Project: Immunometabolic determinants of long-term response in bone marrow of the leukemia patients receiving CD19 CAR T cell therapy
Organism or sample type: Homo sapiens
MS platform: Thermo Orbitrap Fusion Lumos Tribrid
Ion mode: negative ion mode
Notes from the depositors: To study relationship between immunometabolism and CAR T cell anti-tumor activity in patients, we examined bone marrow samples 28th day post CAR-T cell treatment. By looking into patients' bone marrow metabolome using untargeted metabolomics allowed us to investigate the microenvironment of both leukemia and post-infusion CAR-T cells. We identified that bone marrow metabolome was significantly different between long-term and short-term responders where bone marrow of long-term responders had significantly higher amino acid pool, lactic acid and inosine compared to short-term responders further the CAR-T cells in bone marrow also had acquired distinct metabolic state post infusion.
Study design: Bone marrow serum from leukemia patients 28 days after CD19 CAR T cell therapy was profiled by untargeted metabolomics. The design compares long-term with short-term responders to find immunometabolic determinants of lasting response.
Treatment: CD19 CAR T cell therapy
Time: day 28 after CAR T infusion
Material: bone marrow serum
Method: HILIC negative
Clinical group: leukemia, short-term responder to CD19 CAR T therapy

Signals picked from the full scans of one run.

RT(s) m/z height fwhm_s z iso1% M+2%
554 103.0401 4.6e5 164 - - -
554 114.0275 2.3e5 4 - - -
554 103.9202 1.6e5 14 - - -
554 288.0047 1.0e5 7 - - -
554 200.9729 9.5e4 7 - - -
554 140.0118 7.6e4 5 - - -
555 348.9981 4.3e5 6 1 13 14
555 280.0432 3.7e5 4 - - -
555 85.9986 3.0e5 14 - - -
555 178.2985 1.4e5 4 - - -
555 212.0253 8.9e4 14 - - -
555 203.9600 8.5e4 13 - - -
555 158.9624 8.3e4 14 - - -
555 260.0889 7.6e4 5 - - -
555 244.0153 7.5e4 12 - - -
555 256.0152 6.1e5 14 1 9 -
555 227.9839 3.6e5 14 - - -
555 298.0099 2.8e5 13 - - -
555 232.9754 2.4e5 22 - - -
555 114.9330 1.4e5 3 - - -
555 156.0779 1.3e5 4 - - -
555 344.8735 9.7e4 9 - - -
555 174.1014 8.6e4 4 - - -
555 347.2159 8.5e4 3 - - -
556 259.0224 4.9e5 3 - - -
556 226.9761 4.2e5 14 - - -
556 86.0003 3.4e5 14 - - -
556 255.1074 1.8e5 3 - - -
556 123.9464 1.0e5 6 - - -
556 171.9635 8.1e4 15 - - -
556 320.0626 9.3e5 2 - - -
556 302.0519 6.6e5 2 - - -
556 233.0780 1.8e5 2 - - -
556 240.0514 1.3e5 2 - - -
556 110.0248 9.0e4 3 - - -
557 178.2956 1.4e5 6 - - -
557 293.0539 7.3e4 2 - - -
557 196.9760 5.6e5 2 - - -
557 89.0211 1.1e5 2 - - -
557 146.0954 7.9e4 3 - - -
557 132.0382 7.8e4 6 - - -
558 114.0276 9.0e5 6 1 6 -
558 113.0213 7.2e5 6 - - -
558 97.9594 5.3e5 3 - - -
558 441.9627 3.0e5 4 1 27 -
558 369.0394 2.2e5 3 - - -
558 129.0193 1.3e5 8 - - -
558 85.0295 1.3e5 7 - - -
558 176.0281 1.1e5 5 - - -
558 176.9337 1.0e5 2 - - -
558 265.9196 9.9e4 3 - - -
558 151.0550 7.6e4 5 - - -
559 194.0386 9.1e5 6 - - -
559 216.9094 6.9e5 4 - - -
559 79.9573 5.4e5 3 - - -
559 173.0092 3.7e5 6 1 7 -
559 88.9881 1.7e5 5 - - -
559 178.9633 7.8e4 4 - - -
559 118.9986 7.7e4 4 - - -
559 389.0511 1.1e6 2 - - -
559 177.0343 1.8e5 5 - - -
559 426.9984 1.4e5 2 - - -
559 178.2978 1.0e5 3 - - -
559 330.8422 8.7e4 2 - - -
559 205.0353 8.5e4 10 - - -
559 89.0211 8.5e4 3 - - -
559 112.0122 7.7e4 6 - - -
560 329.0307 1.1e6 3 1 11 -
560 463.9448 2.3e5 6 1 18 -
560 209.0303 1.8e5 7 - - -
560 147.0299 1.7e5 16 - - -
560 273.0729 7.4e4 3 - - -
560 313.0530 4.0e5 3 - - -
561 253.0323 3.1e5 4 1 8 12
561 343.9490 9.1e4 3 - - -
561 366.9850 8.7e4 4 - - -
562 318.0945 2.8e5 3 - - -
562 213.0857 2.3e5 5 1 10 -
562 227.1015 1.4e5 5 - - -
562 261.0729 9.3e4 3 - - -
562 216.9189 7.7e4 5 - - -
562 96.9696 8.8e5 31 - - -
562 302.1472 3.4e5 2 - - -
562 131.0350 1.2e5 16 - - -
562 145.0507 8.8e4 12 - - -
563 154.0622 5.2e5 5 1 6 -
563 273.0944 1.6e5 4 1 19 -
563 461.9652 8.1e4 5 - - -
563 353.0596 9.0e5 2 1 10 8
563 274.1409 3.6e5 2 1 11 -
563 247.0572 1.7e5 2 - - -
563 229.0466 1.2e5 3 - - -
563 287.1101 9.1e4 5 - - -
564 260.1252 1.5e5 3 - - -
564 128.0353 8.0e4 6 - - -
565 318.0201 6.0e5 4 1 8 9
565 175.0183 3.5e5 3 - - -
565 114.0276 2.2e5 3 - - -
565 151.9846 1.7e5 4 - - -
565 336.9847 1.3e5 4 - - -
